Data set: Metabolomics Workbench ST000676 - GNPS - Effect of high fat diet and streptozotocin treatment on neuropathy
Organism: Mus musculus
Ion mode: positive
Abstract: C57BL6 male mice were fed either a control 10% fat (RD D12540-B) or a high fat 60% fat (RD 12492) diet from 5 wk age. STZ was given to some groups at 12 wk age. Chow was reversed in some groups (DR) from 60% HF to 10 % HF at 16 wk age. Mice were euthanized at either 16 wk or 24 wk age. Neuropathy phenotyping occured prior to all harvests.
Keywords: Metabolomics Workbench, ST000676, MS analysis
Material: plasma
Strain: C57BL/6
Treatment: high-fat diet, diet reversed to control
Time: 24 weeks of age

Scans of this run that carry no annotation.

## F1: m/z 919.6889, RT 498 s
Mz 184.0731 | abundance 2; Mz 654.6143 | abundance 4; Mz 778.6109 | abundance 10; Mz 837.6830 | abundance 56; Mz 919.6863 | abundance 100

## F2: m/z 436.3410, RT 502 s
Mz 59.0659 | abundance 3; Mz 88.1135 | abundance 6; Mz 149.0236 | abundance 33; Mz 167.0296 | abundance 10; Mz 256.9565 | abundance 4; Mz 261.0445 | abundance 7; Mz 354.3795 | abundance 3; Mz 377.1261 | abundance 15; Mz 391.2849 | abundance 31; Mz 401.2217 | abundance 3; Mz 401.2980 | abundance 3; Mz 419.2952 | abundance 11; Mz 419.3523 | abundance 7; Mz 436.3468 | abundance 100

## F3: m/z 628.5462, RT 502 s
Mz 259.1367 | abundance 3; Mz 260.1310 | abundance 2; Mz 350.3372 | abundance 3; Mz 355.2873 | abundance 12; Mz 383.3172 | abundance 20; Mz 411.3457 | abundance 22; Mz 413.2623 | abundance 2; Mz 439.3744 | abundance 7; Mz 439.3997 | abundance 5; Mz 467.4183 | abundance 15; Mz 495.4403 | abundance 2; Mz 495.4587 | abundance 2; Mz 523.4746 | abundance 7; Mz 628.5443 | abundance 100

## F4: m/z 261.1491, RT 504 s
Mz 88.1128 | abundance 4; Mz 98.9750 | abundance 100; Mz 99.9738 | abundance 74; Mz 142.0459 | abundance 10; Mz 152.1065 | abundance 5; Mz 158.9919 | abundance 53; Mz 158.9999 | abundance 11; Mz 159.0351 | abundance 17; Mz 160.0004 | abundance 11; Mz 177.0729 | abundance 17; Mz 244.1186 | abundance 41

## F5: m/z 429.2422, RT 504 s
Mz 149.0932 | abundance 5; Mz 163.1100 | abundance 18; Mz 165.0895 | abundance 100; Mz 175.1092 | abundance 6; Mz 177.0905 | abundance 14; Mz 191.1055 | abundance 9; Mz 205.1207 | abundance 17; Mz 219.1348 | abundance 9; Mz 233.1538 | abundance 7; Mz 317.2484 | abundance 5; Mz 373.3012 | abundance 5; Mz 401.3466 | abundance 12; Mz 411.3627 | abundance 8; Mz 429.2411 | abundance 90

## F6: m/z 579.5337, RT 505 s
Mz 301.1408 | abundance 100; Mz 579.5286 | abundance 12

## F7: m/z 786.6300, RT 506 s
Mz 184.0728 | abundance 43; Mz 645.6187 | abundance 100

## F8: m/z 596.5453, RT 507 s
Mz 254.2472 | abundance 31; Mz 282.2743 | abundance 4; Mz 285.2258 | abundance 5; Mz 302.2514 | abundance 4; Mz 310.3108 | abundance 1; Mz 313.2850 | abundance 1; Mz 317.1120 | abundance 6; Mz 318.1219 | abundance 2; Mz 337.3001 | abundance 2; Mz 548.5402 | abundance 29; Mz 561.4530 | abundance 3; Mz 578.5825 | abundance 5; Mz 594.6739 | abundance 2; Mz 596.5451 | abundance 100

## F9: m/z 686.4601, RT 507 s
Mz 113.1311 | abundance 3; Mz 149.0218 | abundance 30; Mz 167.0326 | abundance 6; Mz 205.0858 | abundance 9; Mz 261.1549 | abundance 2; Mz 279.1591 | abundance 37; Mz 391.2840 | abundance 100; Mz 408.3149 | abundance 4

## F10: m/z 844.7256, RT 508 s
Mz 184.0723 | abundance 39; Mz 185.0747 | abundance 3; Mz 664.6318 | abundance 10; Mz 664.6654 | abundance 27; Mz 682.6696 | abundance 100; Mz 682.7202 | abundance 4; Mz 722.4981 | abundance 5; Mz 728.5408 | abundance 4; Mz 782.4919 | abundance 4; Mz 786.5731 | abundance 11; Mz 786.6055 | abundance 61; Mz 809.0576 | abundance 5; Mz 837.6943 | abundance 15; Mz 841.8902 | abundance 5

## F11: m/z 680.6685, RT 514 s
Mz 59.0618 | abundance 7; Mz 369.3499 | abundance 4; Mz 439.1983 | abundance 3; Mz 495.2659 | abundance 16; Mz 551.3271 | abundance 17; Mz 607.3858 | abundance 28; Mz 663.4534 | abundance 100; Mz 680.6640 | abundance 68

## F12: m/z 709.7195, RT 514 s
Mz 59.0630 | abundance 1; Mz 88.1119 | abundance 21; Mz 264.2649 | abundance 1; Mz 264.2821 | abundance 1; Mz 319.1131 | abundance 1; Mz 431.2466 | abundance 1; Mz 594.5258 | abundance 2; Mz 604.6053 | abundance 13; Mz 622.5873 | abundance 1; Mz 622.6168 | abundance 8; Mz 664.4260 | abundance 1; Mz 664.4835 | abundance 1; Mz 692.5035 | abundance 2; Mz 709.7191 | abundance 100

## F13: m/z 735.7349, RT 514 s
Mz 59.0629 | abundance 1; Mz 88.1123 | abundance 19; Mz 184.0711 | abundance 2; Mz 252.2677 | abundance 1; Mz 264.2693 | abundance 2; Mz 282.2636 | abundance 2; Mz 351.2212 | abundance 1; Mz 370.3580 | abundance 2; Mz 610.2507 | abundance 2; Mz 630.6102 | abundance 13; Mz 648.6315 | abundance 7; Mz 648.6702 | abundance 1; Mz 700.5770 | abundance 2; Mz 735.7368 | abundance 100

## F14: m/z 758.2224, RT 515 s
Mz 147.0653 | abundance 1; Mz 184.0714 | abundance 2; Mz 207.0315 | abundance 1; Mz 221.0838 | abundance 3; Mz 281.0506 | abundance 15; Mz 295.0994 | abundance 1; Mz 326.9679 | abundance 1; Mz 341.0181 | abundance 6; Mz 355.0692 | abundance 6; Mz 415.0364 | abundance 5; Mz 429.0874 | abundance 9; Mz 503.1072 | abundance 13; Mz 755.8099 | abundance 1; Mz 758.2230 | abundance 100

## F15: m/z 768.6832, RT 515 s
Mz 88.1126 | abundance 13; Mz 184.0647 | abundance 1; Mz 282.2792 | abundance 12; Mz 389.3042 | abundance 10; Mz 467.4049 | abundance 1; Mz 523.3912 | abundance 1; Mz 579.5322 | abundance 2; Mz 579.5573 | abundance 1; Mz 627.5392 | abundance 2; Mz 686.4220 | abundance 1; Mz 709.5080 | abundance 1; Mz 750.5333 | abundance 1; Mz 766.0833 | abundance 2; Mz 768.6842 | abundance 100

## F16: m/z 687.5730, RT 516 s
Mz 147.1182 | abundance 2; Mz 149.0214 | abundance 6; Mz 150.0232 | abundance 2; Mz 257.2264 | abundance 2; Mz 279.1591 | abundance 6; Mz 280.1633 | abundance 4; Mz 301.2187 | abundance 3; Mz 319.2298 | abundance 13; Mz 369.3514 | abundance 65; Mz 391.2857 | abundance 14; Mz 392.2863 | abundance 18; Mz 669.5529 | abundance 2; Mz 670.6191 | abundance 3; Mz 687.5707 | abundance 100

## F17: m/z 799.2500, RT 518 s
Mz 59.0621 | abundance 6; Mz 149.0216 | abundance 4; Mz 167.0265 | abundance 1; Mz 184.0722 | abundance 2; Mz 280.1628 | abundance 1; Mz 391.2865 | abundance 12; Mz 391.3206 | abundance 1; Mz 392.2892 | abundance 11; Mz 687.4954 | abundance 1; Mz 737.0325 | abundance 1; Mz 737.4368 | abundance 1; Mz 737.5001 | abundance 1; Mz 739.4438 | abundance 1; Mz 799.2473 | abundance 100

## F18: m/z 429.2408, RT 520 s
Mz 149.0967 | abundance 5; Mz 163.1108 | abundance 11; Mz 165.0896 | abundance 64; Mz 177.0883 | abundance 7; Mz 191.1063 | abundance 7; Mz 201.1302 | abundance 4; Mz 205.1197 | abundance 11; Mz 219.1389 | abundance 6; Mz 233.1543 | abundance 5; Mz 373.3011 | abundance 3; Mz 383.3285 | abundance 4; Mz 401.3366 | abundance 5; Mz 411.3654 | abundance 7; Mz 429.2404 | abundance 100

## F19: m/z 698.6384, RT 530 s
Mz 161.1314 | abundance 2; Mz 293.2101 | abundance 2; Mz 294.2148 | abundance 3; Mz 295.2236 | abundance 3; Mz 312.2250 | abundance 3; Mz 369.3513 | abundance 100; Mz 370.3542 | abundance 21; Mz 371.3586 | abundance 14; Mz 563.4841 | abundance 2; Mz 634.6505 | abundance 2; Mz 645.5596 | abundance 4; Mz 663.5739 | abundance 11; Mz 681.5761 | abundance 9

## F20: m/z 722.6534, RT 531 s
Mz 147.1157 | abundance 2; Mz 161.1317 | abundance 2; Mz 301.2145 | abundance 3; Mz 319.2254 | abundance 3; Mz 337.2355 | abundance 3; Mz 369.3517 | abundance 100; Mz 370.3560 | abundance 4; Mz 371.3600 | abundance 3; Mz 607.5662 | abundance 3; Mz 635.5383 | abundance 6; Mz 687.5729 | abundance 9; Mz 705.5008 | abundance 17; Mz 705.5767 | abundance 6

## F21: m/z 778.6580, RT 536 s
Mz 221.0471 | abundance 9; Mz 237.0429 | abundance 4; Mz 461.2920 | abundance 4; Mz 473.3282 | abundance 16; Mz 491.3409 | abundance 4; Mz 579.5291 | abundance 3; Mz 627.5474 | abundance 2; Mz 637.5536 | abundance 2; Mz 672.6314 | abundance 2; Mz 725.6158 | abundance 7; Mz 743.6236 | abundance 74; Mz 760.6354 | abundance 4; Mz 761.6356 | abundance 16; Mz 778.6615 | abundance 100

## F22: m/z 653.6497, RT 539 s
Mz 264.2689 | abundance 8; Mz 265.2699 | abundance 16; Mz 266.2749 | abundance 12; Mz 267.2762 | abundance 2; Mz 339.2886 | abundance 4; Mz 340.2944 | abundance 4; Mz 605.6398 | abundance 2; Mz 615.6359 | abundance 2; Mz 617.6271 | abundance 7; Mz 618.5917 | abundance 16; Mz 633.6257 | abundance 5; Mz 635.6414 | abundance 100; Mz 636.5959 | abundance 12; Mz 653.6533 | abundance 55

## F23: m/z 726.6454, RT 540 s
Mz 293.2291 | abundance 14; Mz 311.2375 | abundance 21; Mz 357.2030 | abundance 25; Mz 358.2038 | abundance 14; Mz 369.3489 | abundance 25; Mz 370.3557 | abundance 16; Mz 371.3554 | abundance 18; Mz 385.2718 | abundance 15; Mz 414.2693 | abundance 7; Mz 685.4103 | abundance 11; Mz 685.4398 | abundance 49; Mz 691.5952 | abundance 38; Mz 709.6115 | abundance 100; Mz 724.3035 | abundance 9

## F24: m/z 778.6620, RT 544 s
Mz 221.0476 | abundance 10; Mz 237.0456 | abundance 5; Mz 461.3014 | abundance 2; Mz 473.3338 | abundance 15; Mz 489.3231 | abundance 3; Mz 491.3338 | abundance 3; Mz 616.1928 | abundance 3; Mz 637.5572 | abundance 3; Mz 713.5768 | abundance 2; Mz 725.6135 | abundance 4; Mz 743.6216 | abundance 80; Mz 760.6430 | abundance 4; Mz 761.6254 | abundance 13; Mz 778.6597 | abundance 100

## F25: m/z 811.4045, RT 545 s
Mz 184.0720 | abundance 13; Mz 185.0760 | abundance 2; Mz 709.3790 | abundance 29; Mz 811.4077 | abundance 100

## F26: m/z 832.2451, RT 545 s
Mz 184.0730 | abundance 4; Mz 221.0846 | abundance 3; Mz 281.0514 | abundance 5; Mz 341.0197 | abundance 2; Mz 355.0702 | abundance 17; Mz 369.3548 | abundance 3; Mz 429.0891 | abundance 3; Mz 503.1028 | abundance 3; Mz 577.1309 | abundance 1; Mz 649.4948 | abundance 1; Mz 649.5269 | abundance 5; Mz 773.5171 | abundance 7; Mz 815.2014 | abundance 1; Mz 832.2417 | abundance 100

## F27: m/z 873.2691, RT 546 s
Mz 59.0619 | abundance 4; Mz 184.0730 | abundance 7; Mz 268.9747 | abundance 3; Mz 771.2720 | abundance 1; Mz 786.6016 | abundance 56; Mz 811.1445 | abundance 2; Mz 813.4968 | abundance 4; Mz 873.2703 | abundance 100

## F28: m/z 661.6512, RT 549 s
Mz 293.2064 | abundance 3; Mz 301.1398 | abundance 21; Mz 337.2775 | abundance 3; Mz 346.3409 | abundance 6; Mz 360.3493 | abundance 7; Mz 383.1366 | abundance 3; Mz 626.6082 | abundance 100; Mz 643.6011 | abundance 11; Mz 644.6412 | abundance 3

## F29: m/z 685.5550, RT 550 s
Mz 161.1289 | abundance 2; Mz 317.2094 | abundance 7; Mz 369.3512 | abundance 18; Mz 384.3268 | abundance 3; Mz 412.3483 | abundance 4; Mz 439.3762 | abundance 7; Mz 440.3823 | abundance 13; Mz 467.4074 | abundance 10; Mz 468.4099 | abundance 21; Mz 496.4471 | abundance 5; Mz 523.4661 | abundance 2; Mz 524.4675 | abundance 2; Mz 617.1855 | abundance 2; Mz 685.5603 | abundance 100

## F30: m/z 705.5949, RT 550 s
Mz 59.0627 | abundance 4; Mz 369.3486 | abundance 2; Mz 369.3689 | abundance 2; Mz 370.3559 | abundance 5; Mz 383.3300 | abundance 9; Mz 384.3332 | abundance 15; Mz 386.3497 | abundance 2; Mz 590.5571 | abundance 1; Mz 645.2927 | abundance 2; Mz 670.5326 | abundance 2; Mz 687.5696 | abundance 2; Mz 688.5720 | abundance 10; Mz 688.6327 | abundance 3; Mz 705.5971 | abundance 100

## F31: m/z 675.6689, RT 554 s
Mz 360.3517 | abundance 30; Mz 640.6281 | abundance 100; Mz 658.6407 | abundance 4; Mz 675.6661 | abundance 14

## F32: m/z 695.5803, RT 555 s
Mz 327.2390 | abundance 5; Mz 369.3516 | abundance 32; Mz 580.5388 | abundance 64; Mz 678.5122 | abundance 1; Mz 695.5817 | abundance 100

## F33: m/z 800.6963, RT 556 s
Mz 88.1116 | abundance 17; Mz 149.0248 | abundance 23; Mz 184.0729 | abundance 28; Mz 391.2843 | abundance 57; Mz 392.2869 | abundance 95; Mz 393.2898 | abundance 48; Mz 680.6288 | abundance 72; Mz 682.6221 | abundance 15; Mz 740.5855 | abundance 18; Mz 740.6295 | abundance 100; Mz 741.6294 | abundance 22; Mz 759.5930 | abundance 20; Mz 782.5637 | abundance 30; Mz 783.5260 | abundance 17

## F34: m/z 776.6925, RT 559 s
Mz 88.1119 | abundance 9; Mz 118.0849 | abundance 2; Mz 119.0270 | abundance 5; Mz 360.3512 | abundance 5; Mz 369.3520 | abundance 2; Mz 640.6295 | abundance 65; Mz 658.6338 | abundance 2; Mz 675.6682 | abundance 26; Mz 680.6296 | abundance 4; Mz 716.4663 | abundance 2; Mz 758.6241 | abundance 2; Mz 759.7249 | abundance 11; Mz 774.2469 | abundance 2; Mz 776.6886 | abundance 100

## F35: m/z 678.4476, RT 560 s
Mz 360.3523 | abundance 2; Mz 361.3548 | abundance 6; Mz 362.3586 | abundance 6; Mz 363.3622 | abundance 3; Mz 641.6315 | abundance 5; Mz 642.6340 | abundance 12; Mz 643.6392 | abundance 100; Mz 660.6645 | abundance 4; Mz 661.6458 | abundance 3

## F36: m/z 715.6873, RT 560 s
Mz 59.0614 | abundance 9; Mz 165.0928 | abundance 7; Mz 327.2357 | abundance 5; Mz 369.3480 | abundance 5; Mz 370.3586 | abundance 6; Mz 437.1980 | abundance 9; Mz 445.1982 | abundance 3; Mz 445.2226 | abundance 2; Mz 633.5680 | abundance 11; Mz 633.5934 | abundance 5; Mz 655.4818 | abundance 2; Mz 697.4630 | abundance 1; Mz 697.7183 | abundance 2; Mz 715.6801 | abundance 100

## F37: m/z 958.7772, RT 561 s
Mz 301.1414 | abundance 28; Mz 663.4541 | abundance 3; Mz 680.6220 | abundance 100; Mz 958.7775 | abundance 48

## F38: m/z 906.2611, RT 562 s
Mz 207.0318 | abundance 1; Mz 221.0837 | abundance 2; Mz 281.0508 | abundance 3; Mz 295.1037 | abundance 1; Mz 341.0184 | abundance 3; Mz 355.0689 | abundance 10; Mz 400.9869 | abundance 1; Mz 415.0364 | abundance 1; Mz 429.0893 | abundance 15; Mz 503.1065 | abundance 1; Mz 651.1470 | abundance 1; Mz 889.2351 | abundance 1; Mz 903.3762 | abundance 1; Mz 906.2636 | abundance 100

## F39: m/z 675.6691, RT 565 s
Mz 360.3524 | abundance 15; Mz 640.6293 | abundance 100; Mz 658.6397 | abundance 3; Mz 675.6673 | abundance 14

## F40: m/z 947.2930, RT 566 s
Mz 59.0620 | abundance 3; Mz 503.3777 | abundance 1; Mz 709.5407 | abundance 1; Mz 804.5583 | abundance 1; Mz 805.6000 | abundance 1; Mz 827.5567 | abundance 1; Mz 885.4813 | abundance 1; Mz 885.5640 | abundance 1; Mz 887.4558 | abundance 1; Mz 887.5856 | abundance 3; Mz 887.6246 | abundance 1; Mz 916.1911 | abundance 1; Mz 941.5895 | abundance 1; Mz 947.2877 | abundance 100

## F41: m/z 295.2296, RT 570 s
Mz 81.0698 | abundance 3; Mz 93.0693 | abundance 4; Mz 121.1001 | abundance 4; Mz 133.1008 | abundance 3; Mz 135.1164 | abundance 8; Mz 147.1164 | abundance 3; Mz 149.0229 | abundance 10; Mz 151.1100 | abundance 8; Mz 161.1306 | abundance 4; Mz 179.1416 | abundance 31; Mz 205.0860 | abundance 3; Mz 259.2050 | abundance 4; Mz 277.2163 | abundance 100; Mz 295.2254 | abundance 66

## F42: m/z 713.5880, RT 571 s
Mz 197.0791 | abundance 2; Mz 345.2416 | abundance 3; Mz 369.3508 | abundance 4; Mz 370.3549 | abundance 1; Mz 411.3482 | abundance 1; Mz 412.3486 | abundance 2; Mz 439.3774 | abundance 5; Mz 440.3810 | abundance 8; Mz 467.4116 | abundance 6; Mz 468.4121 | abundance 11; Mz 495.4385 | abundance 7; Mz 496.4460 | abundance 19; Mz 524.4777 | abundance 3; Mz 713.5841 | abundance 100

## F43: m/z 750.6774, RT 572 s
Mz 88.1128 | abundance 21; Mz 715.6114 | abundance 1; Mz 748.2050 | abundance 1; Mz 748.2990 | abundance 1; Mz 750.6761 | abundance 100

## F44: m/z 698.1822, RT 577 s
Mz 521.1339 | abundance 4; Mz 521.1499 | abundance 4; Mz 594.1689 | abundance 19; Mz 638.1562 | abundance 100; Mz 656.1675 | abundance 9; Mz 663.6416 | abundance 2; Mz 698.1810 | abundance 65

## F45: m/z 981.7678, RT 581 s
Mz 59.0628 | abundance 2; Mz 281.0497 | abundance 2; Mz 355.0735 | abundance 1; Mz 429.0915 | abundance 2; Mz 429.3709 | abundance 4; Mz 430.0911 | abundance 1; Mz 445.3667 | abundance 1; Mz 503.0987 | abundance 1; Mz 504.1033 | abundance 1; Mz 505.1036 | abundance 1; Mz 921.6923 | abundance 1; Mz 923.6946 | abundance 1; Mz 964.7156 | abundance 2; Mz 981.7766 | abundance 100

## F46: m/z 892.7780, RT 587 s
Mz 267.2108 | abundance 4; Mz 285.2185 | abundance 6; Mz 311.2574 | abundance 6; Mz 337.2737 | abundance 10; Mz 571.4722 | abundance 33; Mz 573.4872 | abundance 100; Mz 595.4723 | abundance 38; Mz 597.4887 | abundance 41; Mz 599.5012 | abundance 13; Mz 621.4873 | abundance 34; Mz 623.4990 | abundance 10; Mz 827.6633 | abundance 4; Mz 857.7015 | abundance 10; Mz 875.7122 | abundance 54

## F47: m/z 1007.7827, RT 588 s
Mz 59.0626 | abundance 3; Mz 922.6967 | abundance 1; Mz 947.7108 | abundance 17; Mz 949.7181 | abundance 11; Mz 990.8671 | abundance 5; Mz 1007.7849 | abundance 100

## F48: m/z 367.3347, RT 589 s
Mz 88.1124 | abundance 100; Mz 89.1153 | abundance 37; Mz 322.3087 | abundance 2; Mz 367.3365 | abundance 14

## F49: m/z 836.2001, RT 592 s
Mz 184.0672 | abundance 3; Mz 184.0824 | abundance 1; Mz 530.7263 | abundance 4; Mz 531.7399 | abundance 23; Mz 532.7446 | abundance 22; Mz 532.7942 | abundance 1; Mz 533.7558 | abundance 14; Mz 534.7458 | abundance 2; Mz 611.8727 | abundance 22; Mz 612.8831 | abundance 15; Mz 613.8967 | abundance 1; Mz 716.4752 | abundance 2; Mz 776.3828 | abundance 1; Mz 836.2040 | abundance 100

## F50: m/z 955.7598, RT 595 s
Mz 609.4855 | abundance 3; Mz 610.4866 | abundance 2; Mz 848.5362 | abundance 2; Mz 873.6951 | abundance 67; Mz 878.5911 | abundance 2; Mz 895.6229 | abundance 1; Mz 897.7009 | abundance 10; Mz 938.6849 | abundance 2; Mz 938.7310 | abundance 2; Mz 955.7523 | abundance 100

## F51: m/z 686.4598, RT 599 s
Mz 149.0225 | abundance 28; Mz 167.0327 | abundance 7; Mz 205.0853 | abundance 8; Mz 261.1489 | abundance 3; Mz 279.1581 | abundance 37; Mz 369.3564 | abundance 2; Mz 370.3554 | abundance 5; Mz 371.3598 | abundance 3; Mz 385.3501 | abundance 3; Mz 391.2841 | abundance 100; Mz 408.3090 | abundance 4; Mz 686.4572 | abundance 13

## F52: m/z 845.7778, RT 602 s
Mz 546.4614 | abundance 22; Mz 547.4739 | abundance 55; Mz 548.4772 | abundance 100; Mz 549.4888 | abundance 21; Mz 550.4935 | abundance 40; Mz 571.4724 | abundance 28; Mz 572.4766 | abundance 55; Mz 573.4886 | abundance 47; Mz 574.4929 | abundance 92; Mz 575.5062 | abundance 23; Mz 576.5084 | abundance 48; Mz 600.5081 | abundance 53; Mz 602.5223 | abundance 22; Mz 828.7210 | abundance 69

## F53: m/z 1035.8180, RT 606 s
Mz 59.0612 | abundance 2; Mz 877.7189 | abundance 7; Mz 950.7280 | abundance 17; Mz 953.7435 | abundance 16; Mz 974.6380 | abundance 2; Mz 975.7435 | abundance 85; Mz 977.7503 | abundance 75; Mz 991.7164 | abundance 4; Mz 991.7663 | abundance 2; Mz 1000.6800 | abundance 2; Mz 1032.4336 | abundance 2; Mz 1035.8076 | abundance 100

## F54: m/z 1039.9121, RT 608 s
Mz 184.0731 | abundance 7; Mz 445.3695 | abundance 1; Mz 487.4259 | abundance 1; Mz 783.6746 | abundance 2; Mz 875.7065 | abundance 3; Mz 954.7391 | abundance 2; Mz 979.7120 | abundance 2; Mz 986.7563 | abundance 3; Mz 1001.7271 | abundance 1; Mz 1001.7656 | abundance 1; Mz 1004.7830 | abundance 1; Mz 1022.6880 | abundance 1; Mz 1022.8038 | abundance 1; Mz 1039.9111 | abundance 100

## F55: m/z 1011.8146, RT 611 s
Mz 59.0617 | abundance 1; Mz 429.3710 | abundance 15; Mz 430.3732 | abundance 13; Mz 431.3808 | abundance 1; Mz 445.3658 | abundance 6; Mz 446.3666 | abundance 5; Mz 853.7206 | abundance 1; Mz 924.7328 | abundance 1; Mz 926.7214 | abundance 4; Mz 929.7434 | abundance 10; Mz 951.7344 | abundance 32; Mz 953.7480 | abundance 24; Mz 967.7462 | abundance 2; Mz 1011.8237 | abundance 100

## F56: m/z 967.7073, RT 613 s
Mz 88.1127 | abundance 21; Mz 89.1154 | abundance 2; Mz 349.2105 | abundance 2; Mz 430.3786 | abundance 4; Mz 431.3800 | abundance 2; Mz 446.3721 | abundance 2; Mz 489.4313 | abundance 2; Mz 577.5142 | abundance 2; Mz 578.5214 | abundance 2; Mz 601.5215 | abundance 3; Mz 623.5107 | abundance 2; Mz 625.5269 | abundance 2; Mz 663.4930 | abundance 2; Mz 967.7184 | abundance 100

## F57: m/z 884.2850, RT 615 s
Mz 563.5080 | abundance 9; Mz 575.5041 | abundance 6; Mz 579.8232 | abundance 24; Mz 580.8292 | abundance 21; Mz 581.8379 | abundance 9; Mz 585.4834 | abundance 3; Mz 587.4978 | abundance 4; Mz 589.5217 | abundance 6; Mz 611.8783 | abundance 15; Mz 612.8862 | abundance 11; Mz 866.8293 | abundance 6; Mz 867.7534 | abundance 4; Mz 877.7338 | abundance 5; Mz 884.2877 | abundance 100

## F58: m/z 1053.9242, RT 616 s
Mz 184.0727 | abundance 10; Mz 637.4818 | abundance 1; Mz 663.4919 | abundance 1; Mz 665.5123 | abundance 1; Mz 685.4767 | abundance 2; Mz 687.5002 | abundance 2; Mz 711.4948 | abundance 1; Mz 769.6588 | abundance 2; Mz 797.6908 | abundance 1; Mz 903.7435 | abundance 2; Mz 949.7209 | abundance 1; Mz 1018.8441 | abundance 1; Mz 1053.9302 | abundance 100

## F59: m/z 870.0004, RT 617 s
Mz 549.5050 | abundance 20; Mz 573.4786 | abundance 9; Mz 575.5082 | abundance 14; Mz 577.5408 | abundance 3; Mz 597.4892 | abundance 21; Mz 603.5271 | abundance 9; Mz 603.5496 | abundance 18; Mz 782.5442 | abundance 14; Mz 782.5689 | abundance 100; Mz 811.5573 | abundance 7; Mz 852.7990 | abundance 7; Mz 855.7285 | abundance 20

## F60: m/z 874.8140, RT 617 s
Mz 573.4874 | abundance 12; Mz 574.4918 | abundance 33; Mz 575.4993 | abundance 66; Mz 576.5067 | abundance 93; Mz 577.5099 | abundance 100; Mz 578.5224 | abundance 33; Mz 579.5253 | abundance 35; Mz 599.5043 | abundance 23; Mz 600.5071 | abundance 76; Mz 601.5109 | abundance 89; Mz 602.5237 | abundance 21; Mz 603.5252 | abundance 25; Mz 839.7390 | abundance 12; Mz 857.7520 | abundance 86

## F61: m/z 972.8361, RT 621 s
Mz 203.1790 | abundance 6; Mz 269.2254 | abundance 6; Mz 287.2368 | abundance 5; Mz 311.2368 | abundance 5; Mz 339.2872 | abundance 8; Mz 341.3043 | abundance 15; Mz 625.5171 | abundance 23; Mz 627.5345 | abundance 100; Mz 649.5179 | abundance 23; Mz 651.5350 | abundance 68; Mz 671.5023 | abundance 23; Mz 673.5169 | abundance 9; Mz 955.7767 | abundance 32; Mz 969.6984 | abundance 5

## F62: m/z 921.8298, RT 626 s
Mz 88.1123 | abundance 13; Mz 575.5027 | abundance 10; Mz 576.5070 | abundance 16; Mz 612.8908 | abundance 7; Mz 613.8960 | abundance 11; Mz 614.8956 | abundance 52; Mz 615.8965 | abundance 100; Mz 616.9029 | abundance 91; Mz 617.9026 | abundance 19; Mz 624.5109 | abundance 5; Mz 633.8691 | abundance 8; Mz 834.6115 | abundance 7; Mz 853.7222 | abundance 11; Mz 904.7643 | abundance 9

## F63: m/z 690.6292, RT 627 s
Mz 368.3414 | abundance 2; Mz 369.3525 | abundance 43; Mz 370.3554 | abundance 100; Mz 371.3592 | abundance 64; Mz 673.5790 | abundance 4

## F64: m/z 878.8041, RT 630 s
Mz 576.5052 | abundance 3; Mz 577.5095 | abundance 8; Mz 578.5155 | abundance 12; Mz 579.5198 | abundance 11; Mz 580.5308 | abundance 8; Mz 581.5331 | abundance 5; Mz 602.5328 | abundance 1; Mz 603.5253 | abundance 7; Mz 604.5292 | abundance 12; Mz 605.5322 | abundance 8; Mz 607.5477 | abundance 1; Mz 720.5749 | abundance 3; Mz 861.7854 | abundance 3; Mz 878.7990 | abundance 100

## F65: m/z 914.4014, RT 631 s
Mz 608.8586 | abundance 9; Mz 609.8671 | abundance 86; Mz 610.8742 | abundance 100; Mz 611.8801 | abundance 75; Mz 612.8862 | abundance 45; Mz 613.8907 | abundance 18; Mz 614.8945 | abundance 3; Mz 896.8646 | abundance 2; Mz 911.4097 | abundance 3

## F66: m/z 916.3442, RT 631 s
Mz 610.8726 | abundance 7; Mz 611.8796 | abundance 55; Mz 612.8867 | abundance 51; Mz 613.8925 | abundance 23; Mz 614.8934 | abundance 3; Mz 913.4164 | abundance 1; Mz 916.3407 | abundance 100

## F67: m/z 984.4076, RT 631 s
Mz 88.1123 | abundance 9; Mz 89.1119 | abundance 1; Mz 102.1279 | abundance 10; Mz 984.4026 | abundance 100

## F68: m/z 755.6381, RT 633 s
Mz 59.0623 | abundance 14; Mz 121.1102 | abundance 1; Mz 369.3478 | abundance 11; Mz 370.3533 | abundance 5; Mz 537.3458 | abundance 2; Mz 633.7609 | abundance 2; Mz 695.5527 | abundance 2; Mz 696.5635 | abundance 12; Mz 696.6007 | abundance 8; Mz 753.2392 | abundance 1; Mz 755.6475 | abundance 100

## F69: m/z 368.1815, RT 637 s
Mz 88.1129 | abundance 100; Mz 89.1144 | abundance 49; Mz 90.1206 | abundance 5; Mz 101.0612 | abundance 2; Mz 102.0906 | abundance 4; Mz 102.1377 | abundance 4; Mz 243.2118 | abundance 3; Mz 302.1479 | abundance 4; Mz 323.3145 | abundance 6; Mz 351.2495 | abundance 7

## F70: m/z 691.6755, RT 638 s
Mz 135.1167 | abundance 3; Mz 147.1169 | abundance 4; Mz 161.1325 | abundance 5; Mz 175.1482 | abundance 3; Mz 203.1793 | abundance 2; Mz 233.2266 | abundance 3; Mz 243.2113 | abundance 4; Mz 244.2139 | abundance 3; Mz 257.2268 | abundance 2; Mz 259.2425 | abundance 3; Mz 287.2742 | abundance 3; Mz 369.3512 | abundance 91; Mz 370.3550 | abundance 100; Mz 674.5959 | abundance 6

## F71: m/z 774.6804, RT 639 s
Mz 60.0484 | abundance 1; Mz 102.0913 | abundance 34; Mz 102.1284 | abundance 7; Mz 184.0735 | abundance 4; Mz 343.1888 | abundance 2; Mz 344.1883 | abundance 1; Mz 369.3494 | abundance 29; Mz 369.3819 | abundance 3; Mz 470.4347 | abundance 1; Mz 673.5876 | abundance 3; Mz 714.8577 | abundance 1; Mz 756.7801 | abundance 1; Mz 774.6815 | abundance 100

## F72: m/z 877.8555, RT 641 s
Mz 265.2522 | abundance 4; Mz 575.5033 | abundance 10; Mz 576.5072 | abundance 19; Mz 577.5176 | abundance 76; Mz 578.5205 | abundance 100; Mz 579.5331 | abundance 8; Mz 580.5360 | abundance 14; Mz 603.5337 | abundance 59; Mz 604.5372 | abundance 87; Mz 605.5478 | abundance 2; Mz 606.5494 | abundance 5; Mz 860.7792 | abundance 12; Mz 875.0050 | abundance 5

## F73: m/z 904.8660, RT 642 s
Mz 576.5069 | abundance 6; Mz 577.5111 | abundance 7; Mz 578.5229 | abundance 7; Mz 579.5267 | abundance 7; Mz 601.5182 | abundance 9; Mz 602.5223 | abundance 30; Mz 603.5301 | abundance 58; Mz 604.5380 | abundance 89; Mz 605.5417 | abundance 100; Mz 606.5532 | abundance 26; Mz 607.5574 | abundance 31; Mz 630.5533 | abundance 9; Mz 631.5599 | abundance 12; Mz 887.7989 | abundance 21

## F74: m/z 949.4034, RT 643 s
Mz 301.1349 | abundance 1; Mz 301.1494 | abundance 1; Mz 611.8727 | abundance 1; Mz 612.8824 | abundance 9; Mz 613.8955 | abundance 6; Mz 643.9521 | abundance 1; Mz 644.9341 | abundance 18; Mz 645.9457 | abundance 9; Mz 949.4030 | abundance 100

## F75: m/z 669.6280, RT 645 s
Mz 162.1353 | abundance 2; Mz 244.2142 | abundance 2; Mz 369.3511 | abundance 24; Mz 370.3550 | abundance 81; Mz 371.3590 | abundance 100; Mz 372.3629 | abundance 47; Mz 669.6285 | abundance 61

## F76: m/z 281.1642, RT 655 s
Mz 121.0276 | abundance 5; Mz 122.0309 | abundance 4; Mz 123.0327 | abundance 3; Mz 149.0228 | abundance 57; Mz 150.0259 | abundance 84; Mz 151.0281 | abundance 100; Mz 205.0884 | abundance 4; Mz 206.0901 | abundance 9; Mz 207.0912 | abundance 20; Mz 263.2371 | abundance 2; Mz 281.1658 | abundance 23

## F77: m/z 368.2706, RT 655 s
Mz 88.1123 | abundance 100; Mz 89.1159 | abundance 44; Mz 90.1192 | abundance 7; Mz 102.0909 | abundance 3; Mz 135.1154 | abundance 2; Mz 199.9673 | abundance 3; Mz 323.3157 | abundance 6; Mz 368.2674 | abundance 45

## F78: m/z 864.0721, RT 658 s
Mz 536.5118 | abundance 2; Mz 563.5395 | abundance 50; Mz 564.5422 | abundance 100; Mz 565.5583 | abundance 4; Mz 566.5584 | abundance 5; Mz 589.5532 | abundance 4; Mz 590.5574 | abundance 9; Mz 591.5673 | abundance 2; Mz 592.5742 | abundance 4; Mz 603.5349 | abundance 6; Mz 604.5395 | abundance 14; Mz 846.7977 | abundance 14

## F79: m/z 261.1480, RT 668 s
Mz 86.0665 | abundance 9; Mz 98.9752 | abundance 100; Mz 99.9827 | abundance 10; Mz 112.9616 | abundance 11; Mz 113.0546 | abundance 22; Mz 140.0026 | abundance 12; Mz 151.1531 | abundance 12; Mz 159.0349 | abundance 19; Mz 160.0091 | abundance 13; Mz 201.0334 | abundance 22; Mz 219.0900 | abundance 7; Mz 244.1692 | abundance 16

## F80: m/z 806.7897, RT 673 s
Mz 184.0722 | abundance 59; Mz 429.0093 | abundance 6; Mz 505.4922 | abundance 7; Mz 507.5206 | abundance 12; Mz 533.5294 | abundance 73; Mz 535.5459 | abundance 100; Mz 561.5526 | abundance 8; Mz 561.5762 | abundance 4; Mz 563.5718 | abundance 5; Mz 711.3682 | abundance 3; Mz 747.4850 | abundance 8; Mz 789.5186 | abundance 3; Mz 789.8239 | abundance 3; Mz 803.9921 | abundance 8

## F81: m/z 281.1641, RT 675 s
Mz 121.0273 | abundance 4; Mz 122.0314 | abundance 3; Mz 123.0327 | abundance 3; Mz 149.0226 | abundance 55; Mz 150.0260 | abundance 71; Mz 151.0281 | abundance 100; Mz 205.0857 | abundance 4; Mz 206.0890 | abundance 9; Mz 207.0908 | abundance 17; Mz 281.1653 | abundance 24

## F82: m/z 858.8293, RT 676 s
Mz 557.5337 | abundance 1; Mz 559.5428 | abundance 24; Mz 561.5549 | abundance 36; Mz 563.5749 | abundance 2; Mz 585.5577 | abundance 3; Mz 587.5773 | abundance 3; Mz 763.4910 | abundance 1; Mz 841.8018 | abundance 7; Mz 858.8232 | abundance 100

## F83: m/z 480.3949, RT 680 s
Mz 88.1123 | abundance 88; Mz 89.1155 | abundance 33; Mz 90.1188 | abundance 7; Mz 167.9924 | abundance 12; Mz 372.9605 | abundance 4; Mz 399.3631 | abundance 2; Mz 462.2522 | abundance 3; Mz 462.2754 | abundance 2; Mz 463.3720 | abundance 3; Mz 480.3963 | abundance 100

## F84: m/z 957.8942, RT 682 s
Mz 59.0625 | abundance 3; Mz 601.5098 | abundance 1; Mz 644.6040 | abundance 3; Mz 658.5446 | abundance 1; Mz 658.6262 | abundance 1; Mz 659.6317 | abundance 1; Mz 660.6208 | abundance 3; Mz 660.6597 | abundance 1; Mz 940.8820 | abundance 4; Mz 947.8347 | abundance 6; Mz 947.8916 | abundance 1; Mz 957.8934 | abundance 100

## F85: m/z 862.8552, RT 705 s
Mz 505.4983 | abundance 2; Mz 519.5085 | abundance 3; Mz 533.5278 | abundance 1; Mz 535.5468 | abundance 8; Mz 561.5607 | abundance 14; Mz 563.5751 | abundance 37; Mz 589.5886 | abundance 33; Mz 591.6080 | abundance 2; Mz 780.5506 | abundance 1; Mz 845.8360 | abundance 3; Mz 862.8594 | abundance 100

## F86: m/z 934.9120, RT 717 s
Mz 563.5405 | abundance 1; Mz 591.5670 | abundance 5; Mz 593.5778 | abundance 4; Mz 605.5777 | abundance 2; Mz 607.6019 | abundance 17; Mz 619.5961 | abundance 29; Mz 621.6151 | abundance 8; Mz 633.6163 | abundance 12; Mz 635.6318 | abundance 44; Mz 647.6332 | abundance 20; Mz 661.6514 | abundance 17; Mz 675.6613 | abundance 4; Mz 917.8918 | abundance 15; Mz 934.9141 | abundance 100

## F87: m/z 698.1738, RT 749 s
Mz 521.1415 | abundance 10; Mz 594.1683 | abundance 17; Mz 638.1605 | abundance 100; Mz 656.1704 | abundance 13; Mz 698.1813 | abundance 72
